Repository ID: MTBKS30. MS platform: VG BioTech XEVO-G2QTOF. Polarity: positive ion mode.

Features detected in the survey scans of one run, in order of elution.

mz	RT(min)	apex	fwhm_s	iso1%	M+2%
225.152	3.71	3.5e2	4	-	-
169.085	3.71	3.5e2	3	-	-
624.288	3.72	7.0e2	7	-	-
599.218	3.72	5.4e2	5	-	-
387.197	3.72	3.4e2	11	-	-
583.225	3.72	3.3e2	4	-	-
168.069	3.72	1.5e2	3	-	-
191.144	3.73	6.4e2	2	-	-
185.083	3.73	5.2e2	3	-	-
456.147	3.73	2.9e2	5	-	-
227.162	3.73	2.4e2	7	-	-
585.233	3.73	2.3e2	8	-	-
209.118	3.73	1.7e2	7	-	-
467.242	3.73	1.4e2	9	-	-
207.063	3.73	1.3e2	10	-	-
414.165	3.76	5.0e2	7	-	-
215.128	3.76	4.6e2	10	-	-
157.050	3.76	3.5e2	6	-	-
195.098	3.76	2.5e2	6	-	-
139.039	3.76	2.3e2	4	-	-
409.125	3.76	2.2e2	7	-	-
436.152	3.76	2.2e2	8	-	-
426.235	3.76	2.2e2	7	-	-
189.128	3.76	2.0e2	10	-	-
456.248	3.76	1.3e2	7	-	-
217.070	3.80	7.3e2	7	-	-
193.049	3.80	5.1e2	7	-	-
438.231	3.80	3.8e2	10	-	-
253.143	3.80	3.7e2	7	-	-
503.093	3.80	2.4e2	6	-	-
622.260	3.80	2.4e2	14	-	-
549.172	3.80	1.8e2	9	-	-
524.186	3.80	1.8e2	8	-	-
179.107	3.80	1.6e2	15	-	-
369.189	3.80	1.4e2	8	-	-
435.157	3.81	4.6e2	6	-	-
219.173	3.81	4.5e2	8	-	-
654.256	3.81	3.7e2	6	-	-
155.104	3.81	3.6e2	9	-	-
211.133	3.81	3.4e2	7	-	-
604.252	3.81	2.6e2	8	-	-
167.106	3.81	2.0e2	11	-	-
121.100	3.81	2.0e2	11	-	-
654.279	3.81	1.8e2	7	-	-
226.182	3.81	1.6e2	8	-	-
183.065	3.81	1.5e2	26	-	-
487.266	3.83	1.9e2	16	-	-
169.121	3.83	1.4e2	8	-	-
592.293	3.84	5.4e2	3	-	-
153.125	3.84	2.5e2	14	-	-
387.145	3.84	1.7e2	7	-	-
125.058	3.84	1.5e2	10	-	-
339.118	3.85	2.5e2	7	-	-
684.254	3.85	1.3e2	15	-	-
500.274	3.87	4.3e2	10	-	-
233.117	3.87	2.9e2	8	-	-
649.120	3.92	4.2e2	6	-	-
153.092	3.92	1.3e2	7	-	-
422.190	3.94	4.3e2	10	-	-
590.280	3.94	3.2e2	10	-	-
363.155	3.94	2.9e2	5	-	-
223.129	3.94	1.7e2	10	-	-
603.249	3.95	4.2e2	7	-	-
227.168	3.95	3.6e2	9	-	-
581.216	3.95	2.5e2	9	-	-
363.141	3.95	2.1e2	7	-	-
521.249	3.95	1.8e2	8	-	-
620.254	3.95	1.2e2	5	-	-
501.250	3.97	3.6e2	7	-	-
398.184	3.97	2.5e2	6	-	-
417.155	3.97	2.2e2	8	-	-
501.240	3.97	2.0e2	8	-	-
711.279	3.97	1.5e2	9	-	-
568.238	3.97	1.3e2	7	-	-
425.307	3.99	7.1e2	3	-	-
173.131	3.99	4.6e2	3	-	-
207.067	3.99	3.0e2	5	-	-
599.197	3.99	2.7e2	12	-	-
640.270	3.99	1.7e2	5	-	-
579.206	4.00	6.9e2	7	-	-
569.241	4.00	5.4e2	3	31	-
453.263	4.00	4.3e2	9	-	-
401.163	4.00	3.6e2	4	-	-
219.175	4.00	2.5e2	10	-	-
187.095	4.00	2.5e2	5	-	-
519.267	4.00	2.3e2	5	-	-
186.956	4.00	1.7e2	9	-	-
111.080	4.00	1.7e2	4	-	-
304.051	4.01	4.4e2	9	-	-
435.166	4.01	1.7e2	10	-	-
145.101	4.01	1.5e2	10	-	-
197.115	4.02	3.1e2	3	-	-
487.270	4.02	1.9e2	5	-	-
224.169	4.02	1.8e2	13	-	-
251.199	4.02	1.7e2	4	-	-
435.262	4.02	1.3e2	9	-	-
449.225	4.02	1.3e2	13	-	-
498.270	4.02	1.2e2	11	-	-
163.038	4.05	3.0e2	6	-	-
169.978	4.05	2.7e2	7	-	-
